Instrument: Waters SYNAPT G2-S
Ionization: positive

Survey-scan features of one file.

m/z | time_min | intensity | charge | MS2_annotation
265.178 | 6.98 | 6.7e3 | - |
305.172 | 6.98 | 5.7e3 | - |
301.155 | 6.98 | 4.3e3 | - |
378.262 | 6.98 | 3.2e3 | - |
219.175 | 6.98 | 2.8e3 | - |
189.164 | 6.98 | 2.6e3 | - |
247.169 | 6.98 | 2.3e3 | - |
314.173 | 7.03 | 1.3e5 | - |
292.190 | 7.03 | 1.0e5 | - | C17H26NO3+
315.120 | 7.03 | 1.7e4 | - |
165.091 | 7.03 | 4.9e3 | - |
353.246 | 7.03 | 4.4e3 | - |
371.257 | 7.03 | 2.5e3 | - |
414.299 | 7.11 | 4.2e4 | - |
283.172 | 7.11 | 9.6e3 | - |
384.274 | 7.11 | 9.6e3 | - |
432.311 | 7.11 | 8.5e3 | - |
163.148 | 7.11 | 3.5e3 | - |
223.169 | 7.11 | 3.3e3 | - |
287.201 | 7.11 | 3.3e3 | - |
311.144 | 7.17 | 6.5e3 | - |
289.179 | 7.17 | 3.2e3 | - |
299.201 | 7.17 | 2.9e3 | - |
377.229 | 7.17 | 2.5e3 | 1 |
342.263 | 7.23 | 2.7e4 | 1 |
448.305 | 7.23 | 1.9e4 | - | C26H42NO5+
470.286 | 7.23 | 9.4e3 | 1 |
201.164 | 7.23 | 7.7e3 | - |
219.174 | 7.23 | 4.5e3 | - |
339.177 | 7.23 | 2.8e3 | - |
359.219 | 7.31 | 2.8e4 | 1 |
288.289 | 7.31 | 1.6e4 | - |
301.216 | 7.31 | 2.2e3 | - |
177.091 | 7.31 | 2.2e3 | - |
261.182 | 7.37 | 1.2e4 | - |
355.262 | 7.37 | 7.7e3 | 1 | C24H35O2+
319.190 | 7.37 | 7.5e3 | - |
301.179 | 7.37 | 7.1e3 | - |
333.203 | 7.37 | 5.4e3 | - |
363.250 | 7.37 | 3.1e3 | - |
